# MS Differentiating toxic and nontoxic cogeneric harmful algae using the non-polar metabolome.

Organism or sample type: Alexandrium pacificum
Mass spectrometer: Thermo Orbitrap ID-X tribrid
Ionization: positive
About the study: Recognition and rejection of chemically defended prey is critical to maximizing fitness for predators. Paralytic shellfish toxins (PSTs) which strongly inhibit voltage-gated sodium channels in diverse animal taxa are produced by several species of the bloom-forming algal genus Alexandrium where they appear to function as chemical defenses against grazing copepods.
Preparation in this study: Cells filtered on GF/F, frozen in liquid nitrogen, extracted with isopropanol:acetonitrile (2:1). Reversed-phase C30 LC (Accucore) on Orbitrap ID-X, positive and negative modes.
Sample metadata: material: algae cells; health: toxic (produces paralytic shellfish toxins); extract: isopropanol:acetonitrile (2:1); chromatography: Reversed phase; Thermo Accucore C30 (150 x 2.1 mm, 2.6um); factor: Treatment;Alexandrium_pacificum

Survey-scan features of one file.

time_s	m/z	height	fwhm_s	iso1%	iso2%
450	793.690	5.9e5	5	-	-
450	764.677	3.2e6	4	66	16
450	1062.849	2.9e6	3	70	29
450	873.838	2.7e6	3	60	16
450	887.854	2.0e6	3	45	-
450	997.726	1.7e6	3	81	32
450	1076.864	1.7e6	4	75	38
450	1431.000	1.5e6	4	97	56
450	819.648	1.3e6	3	74	-
450	1106.838	8.9e5	5	64	-
450	834.755	8.6e5	4	40	-
450	750.661	6.1e5	3	-	-
451	940.796	2.2e6	3	58	-
451	951.805	9.1e5	3	-	-
451	1020.880	7.9e5	4	66	-
451	1419.138	6.4e5	4	118	-
451	1393.122	5.6e5	3	-	-
451	937.870	4.0e6	4	57	24
451	922.786	1.0e6	6	-	-
451	734.588	6.0e5	2	-	-
451	887.653	5.8e5	3	-	-
452	1591.175	7.5e5	4	121	53
452	976.833	2.7e6	4	-	-
452	963.820	2.7e6	4	-	-
452	895.758	1.6e6	4	-	-
453	890.781	3.8e6	4	68	-
453	1027.852	2.3e6	6	42	-
453	1444.062	2.1e6	5	115	45
453	934.844	2.0e6	4	60	-
453	1765.429	1.9e6	4	134	73
453	1791.442	1.3e6	4	95	75
453	960.859	1.2e6	4	68	-
453	948.859	1.1e6	4	78	22
453	945.775	1.1e6	4	-	-
453	1841.460	1.0e6	3	117	91
453	923.789	9.7e5	4	-	-
453	937.669	6.5e5	4	77	-
453	1815.444	1.3e6	3	140	-
453	1452.403	1.3e6	4	95	86
453	972.801	1.0e6	3	-	-
453	1770.384	8.3e5	4	116	77
453	1720.368	5.8e5	6	-	-
453	1292.404	5.7e5	3	75	-
453	896.740	5.2e5	2	-	-
454	1470.077	2.8e6	4	108	40
454	1689.397	2.5e6	3	112	60
454	1044.802	1.7e6	4	74	41
454	840.765	1.0e6	4	78	-
454	1641.388	9.7e5	3	-	-
454	1290.406	6.6e5	2	-	-
454	1228.969	6.5e5	6	88	-
455	818.724	3.4e6	4	72	18
455	980.770	1.9e6	4	68	27
455	848.734	1.9e6	4	61	-
455	1739.413	1.4e6	4	114	82
455	1563.351	1.3e6	3	129	59
455	1569.310	1.0e6	3	-	-
455	1451.402	8.3e5	3	-	-
455	1745.371	7.8e5	3	-	-
455	1714.401	7.0e5	3	162	-
455	1108.854	6.8e5	6	-	-
455	839.753	5.9e5	6	-	-
455	1645.340	5.6e5	4	-	-
455	898.750	2.3e6	4	51	21
455	1613.366	2.1e6	3	106	95
455	846.754	1.3e6	3	63	-
455	1475.200	1.0e6	4	97	41
455	1587.351	8.9e5	3	77	-
455	1501.216	8.4e5	4	107	48
455	832.740	6.0e5	3	84	-
455	773.665	5.9e5	3	-	-
455	882.755	5.8e5	4	63	-
456	884.770	4.5e6	3	60	-
456	898.786	2.7e6	4	63	19
456	828.708	1.8e6	11	-	-
456	869.743	1.6e6	4	-	-
456	1663.381	1.3e6	3	121	-
456	1618.321	1.2e6	3	104	51
456	1637.366	8.4e5	2	118	-
456	173.449	8.3e5	14	-	-
456	1694.352	7.0e5	6	134	89
456	495.441	6.3e5	3	-	-
456	1668.337	6.3e5	3	118	109
456	1568.306	5.8e5	4	-	-
456	954.755	2.7e6	5	78	-
456	802.692	2.4e6	4	48	16
456	1407.137	2.1e6	4	86	37
456	819.648	1.2e6	4	78	-
456	896.770	9.2e5	3	70	-
456	458.420	6.0e5	9	-	-
456	1109.858	5.7e5	7	-	-
456	1026.812	5.2e5	5	-	-
457	726.661	2.6e6	3	34	-
457	995.789	1.5e6	3	-	-
457	866.781	1.4e6	4	-	-
457	812.734	1.4e6	4	44	-
457	867.784	1.3e6	3	-	-
457	752.677	1.3e6	4	44	-
457	1520.093	1.1e6	6	109	39
457	871.737	7.2e5	7	-	-
457	872.739	6.6e5	3	-	-
457	1433.153	3.9e6	4	107	58
457	900.744	2.4e6	3	74	23
457	1459.169	2.1e6	3	86	50
457	369.352	6.9e5	4	-	-
458	1721.371	6.3e5	8	-	-
458	913.669	5.7e5	4	-	-
458	823.823	2.6e6	4	56	24
458	921.773	2.3e6	3	-	-
458	1767.443	1.7e6	4	100	-
458	1817.460	1.6e6	3	147	108
458	1515.231	1.5e6	4	120	66
458	829.711	1.3e6	10	28	-
458	1742.431	1.1e6	6	-	-
458	1893.491	9.3e5	3	116	-
458	1792.448	9.1e5	4	-	-
459	971.780	4.1e6	4	-	-
459	736.718	4.0e6	4	53	15
459	1052.864	3.2e6	3	65	31
459	920.771	2.3e6	4	-	-
459	1489.216	2.2e6	4	119	57
459	837.839	2.1e6	4	48	-
459	845.733	1.8e6	8	-	-
459	1455.032	1.6e6	4	85	58
459	1843.474	1.1e6	3	116	88
459	1133.857	1.1e6	9	-	-
459	999.821	8.5e5	3	-	-
459	998.818	8.4e5	3	-	-
459	949.805	8.0e5	5	-	-
459	1822.415	6.9e5	3	112	-
459	1158.870	5.5e5	7	-	-
459	974.729	1.5e6	5	-	-
459	996.801	1.2e6	3	-	-
459	1020.802	9.6e5	4	-	-
459	1867.476	8.4e5	3	169	-
460	1070.817	4.4e6	4	84	33
460	1458.077	2.3e6	4	89	43
460	492.405	1.8e6	9	-	-
461	1496.093	1.9e6	4	119	69
461	1120.833	1.7e6	3	76	33
461	1484.093	1.3e6	4	93	61
461	778.692	1.3e6	4	48	-
461	879.727	9.7e5	4	-	-
461	1134.868	8.9e5	4	-	-
461	931.758	7.4e5	4	-	-
461	847.679	2.9e6	4	54	18
461	772.649	1.4e6	4	41	-
461	1621.340	6.5e5	2	-	-
461	1525.421	6.3e5	3	145	-
461	862.729	6.1e5	3	-	-
462	926.817	4.3e6	7	66	27
462	1572.124	1.4e6	3	106	65
462	855.727	1.3e6	10	-	-
462	788.749	1.2e6	4	71	-
462	1038.885	8.6e5	3	95	-
462	872.771	7.7e5	3	66	-
462	874.749	7.6e5	3	78	-
462	1647.355	7.1e5	2	-	-
462	830.724	5.8e5	5	-	-
462	846.735	5.8e5	6	-	-
462	1365.424	5.5e5	3	93	102
462	890.781	1.2e6	6	60	-
462	1459.031	1.1e6	3	76	40
462	1615.382	1.1e6	4	104	68
462	1546.108	1.0e6	3	102	59
462	1749.401	6.4e5	3	-	-
462	1699.384	6.1e5	3	-	-
462	1722.384	5.7e5	7	112	72
462	1672.367	5.6e5	3	107	79
463	1743.443	2.1e6	3	81	58
463	940.797	1.5e6	5	65	-
463	1693.425	1.0e6	9	114	71
463	875.854	8.4e5	3	58	-
463	896.771	2.5e6	4	84	-
463	1717.428	2.1e6	4	141	98
463	947.779	1.8e6	4	72	-
463	1667.413	1.7e6	5	107	83
463	924.801	1.7e6	6	-	-
463	1132.854	1.3e6	8	-	-
463	1824.430	9.0e5	6	141	96
463	573.488	7.1e5	4	-	-
463	926.721	5.6e5	4	-	-
464	902.760	4.1e6	4	77	-
464	1028.864	2.7e6	6	91	29
464	974.817	2.1e6	5	96	-
464	854.723	2.1e6	10	-	-
464	766.708	1.5e6	4	56	-
464	682.614	1.4e6	4	-	-
464	798.718	1.1e6	4	45	-
464	1793.459	9.2e5	6	159	-
464	960.802	9.1e5	6	-	-
464	665.587	8.3e5	4	-	-
464	1774.413	7.1e5	7	129	56
464	666.590	6.8e5	4	-	-
464	297.242	6.1e5	3	-	-
464	804.708	2.5e6	4	64	12
464	752.692	2.5e6	4	56	-
464	1583.334	1.5e6	3	65	-
464	1641.397	1.4e6	6	150	67
464	173.449	1.2e6	6	-	-
464	949.726	1.1e6	6	-	-
465	1845.490	2.4e6	4	123	94
465	880.739	1.4e6	9	82	24
465	959.781	1.0e6	4	49	-
465	956.771	1.0e6	5	65	-
465	1023.821	9.5e5	3	-	-
465	495.441	8.4e5	2	-	-
465	623.503	7.9e5	3	-	-
465	1010.817	7.7e5	6	-	-
465	939.684	7.2e5	6	-	-
465	951.732	6.6e5	5	-	-
466	1919.506	3.8e6	3	141	-
466	1078.880	3.5e6	4	76	32
466	824.770	3.3e6	4	49	19
466	1895.506	2.6e6	4	135	-
466	1024.833	2.0e6	4	54	-
466	745.632	1.3e6	4	-	-
466	1691.413	1.3e6	4	131	-
466	1022.817	8.3e5	4	-	-
466	1874.446	8.2e5	5	129	-
466	1110.870	7.4e5	12	89	-
466	1591.381	6.6e5	6	129	-
466	972.837	5.4e5	3	90	-
466	836.770	2.1e6	6	68	32
466	1945.521	1.9e6	3	117	55
466	999.741	1.6e6	5	61	-
466	923.770	5.4e5	7	-	-
467	850.786	1.5e6	6	57	19
467	1446.077	1.3e6	3	87	55
467	894.812	1.3e6	5	70	-
467	998.808	9.3e5	6	-	-
467	672.596	8.9e5	3	46	-
467	1435.158	7.8e5	6	-	-
467	989.699	6.9e5	6	88	45
467	1925.465	6.2e5	3	63	-
467	1011.820	6.1e5	6	-	-
467	950.729	5.9e5	8	-	-
467	173.448	1.7e6	7	-	-
467	930.755	6.3e5	4	-	-
468	1134.870	3.6e6	7	74	34
468	698.666	9.0e5	4	48	-
468	1438.444	5.6e5	4	105	-
468	850.750	5.4e5	3	-	-
468	493.408	7.0e5	8	-	-
468	849.774	6.3e5	3	-	-
468	1749.403	5.5e5	2	-	-
469	1572.429	4.1e6	4	133	-
469	847.679	3.6e6	4	55	16
469	926.817	3.6e6	5	72	-
469	797.663	3.5e6	4	54	17
469	1498.109	2.0e6	5	96	46
469	820.739	1.7e6	3	54	21
469	1600.440	1.3e6	3	105	68
469	1599.440	6.9e5	4	-	-
469	1644.416	6.0e5	3	-	-
469	1139.825	5.8e5	4	64	-
469	1160.885	2.0e6	10	94	-
469	771.648	6.7e5	8	49	-
469	1022.890	6.4e5	3	61	-
469	871.758	5.9e5	4	-	-
469	1090.880	5.7e5	2	62	-
470	1623.357	5.2e5	3	-	-
471	1046.817	7.3e5	6	88	-
471	928.775	4.0e6	4	65	21
471	492.405	1.9e6	8	-	-
471	925.726	1.7e6	3	76	23
471	909.731	6.1e5	3	-	-
471	932.807	5.4e5	2	-	-
472	1148.864	3.5e6	3	107	30
472	906.755	3.3e6	6	53	-
472	990.849	2.5e6	3	-	-
472	856.739	2.4e6	6	57	-
472	1137.889	2.1e6	8	-	-
472	1004.864	2.0e6	3	-	-
472	932.770	1.3e6	5	60	19
472	974.854	1.3e6	3	56	19
472	866.781	1.3e6	4	68	-
472	962.875	1.1e6	4	73	26
472	988.869	7.6e5	3	91	-
472	992.855	7.3e5	4	-	-
472	1586.161	6.8e5	3	60	-
472	1162.893	5.7e5	9	-	-
472	949.805	5.7e5	4	-	-
472	910.734	5.7e5	2	-	-
472	976.891	5.6e5	3	79	-
472	1461.185	5.6e5	5	110	51
472	892.797	2.6e6	5	-	-
472	975.741	1.7e6	3	73	29
472	1054.880	1.6e6	4	71	24
472	880.718	1.4e6	3	62	-
472	831.727	1.1e6	4	24	-
473	1040.864	2.4e6	4	75	36
473	1072.833	1.3e6	3	69	-
473	886.786	6.5e5	6	-	-
473	849.694	3.5e6	5	63	17
473	900.802	1.1e6	5	54	-
473	841.769	6.2e5	6	-	-
474	1645.427	3.7e6	3	117	-
474	1136.885	2.8e6	7	-	-
474	922.785	2.2e6	2	-	-
474	876.765	2.1e6	4	68	23
474	893.800	1.8e6	5	-	-
474	1700.400	1.5e6	4	106	70
474	1650.383	1.1e6	3	81	59
474	1624.369	9.5e5	4	119	74
474	860.771	7.0e5	3	-	-
474	859.750	6.4e5	4	-	-
474	1723.466	2.3e6	6	-	-
474	874.786	2.1e6	5	60	-
474	1771.475	1.9e6	6	-	-
474	952.797	7.9e5	4	52	-
474	936.802	6.0e5	5	-	-
474	801.696	5.2e5	5	-	-
475	1719.444	4.4e6	3	123	91
475	847.749	3.4e6	5	20	-
475	1643.413	1.1e6	4	82	-
475	1750.415	1.0e6	3	120	73
475	840.765	9.5e5	6	-	-
475	839.653	5.6e5	4	-	-
475	926.781	2.4e6	4	91	27
475	830.724	2.1e6	8	-	-
475	924.802	1.8e6	4	60	-
475	1674.384	1.8e6	4	113	55
475	1486.109	1.6e6	5	116	92
475	950.817	1.4e6	4	55	-
475	523.472	1.4e6	3	41	-
475	910.786	1.2e6	5	-	-
475	1724.400	1.1e6	4	114	100
475	545.456	9.4e5	4	-	-
475	909.765	7.6e5	4	-	-
475	549.488	6.3e5	4	-	-
475	1851.325	5.3e5	6	-	-
476	780.708	1.9e6	4	55	-
476	173.449	1.4e6	4	-	-
476	1693.429	8.6e5	3	80	-
477	1646.448	3.6e6	3	151	-
477	754.692	1.9e6	4	69	-
477	1112.885	1.1e6	4	65	-
477	1501.216	9.4e5	3	83	44
477	1513.463	8.1e5	3	120	95
477	889.668	5.1e5	6	-	-
477	998.808	1.9e6	4	29	-
477	1024.869	1.5e6	3	77	-
477	1475.200	1.3e6	4	111	51
477	1749.479	8.8e5	4	-	-
478	764.749	2.9e6	4	59	12
478	1772.479	2.7e6	7	76	68
478	1174.880	2.5e6	4	97	44
478	790.765	2.3e6	4	64	17
478	1600.177	2.1e6	4	-	-
478	1602.183	1.4e6	4	-	-
478	1574.161	1.1e6	5	109	65
478	1797.491	1.0e6	3	139	89
478	1674.458	8.9e5	5	110	87
478	1777.435	8.3e5	6	96	-
478	959.747	8.1e5	3	51	-
478	1808.514	6.1e5	3	-	-
478	686.612	5.9e5	4	-	-
478	851.854	2.1e6	4	57	29
478	877.870	1.7e6	3	52	-
478	865.870	1.7e6	3	46	13
478	949.795	1.5e6	3	-	-
478	951.741	1.2e6	5	-	-
478	1000.869	1.2e6	4	64	-
478	899.789	1.1e6	4	-	-
478	892.889	9.2e5	3	-	-
478	1038.885	8.5e5	4	51	-
478	891.885	8.5e5	4	-	-
478	1098.848	8.2e5	3	45	-
478	943.843	7.4e5	3	-	-
478	1849.521	6.3e5	3	77	-
478	1536.098	6.0e5	3	-	-
478	1066.880	5.6e5	10	-	-
478	1014.885	5.4e5	4	81	-
479	1030.880	1.9e6	4	65	26
479	1823.506	1.5e6	3	117	65
479	1054.880	7.4e5	4	88	39
479	977.836	7.0e5	3	-	-
479	941.700	6.2e5	4	60	-
479	1016.864	2.2e6	4	70	29
479	932.770	1.1e6	5	80	-
479	854.760	7.5e5	4	55	-
479	1779.448	7.3e5	7	87	-
479	976.833	7.0e5	5	-	-
479	974.817	6.0e5	3	68	-
479	1874.527	5.4e5	2	-	-
480	1162.901	2.8e6	8	101	-
480	1041.868	1.0e6	4	-	-
480	952.744	8.2e5	5	42	-
480	1828.463	6.5e5	3	98	-
480	999.821	5.6e5	2	-	-
480	962.817	5.2e5	5	74	-
480	944.770	3.6e6	4	80	-
480	479.392	1.8e6	9	-	-
480	975.741	1.1e6	4	67	-
480	806.723	1.1e6	8	61	-
480	948.803	8.7e5	3	-	-
480	493.408	7.7e5	11	-	-
480	902.760	5.7e5	5	68	-
481	1186.901	1.6e6	8	104	-
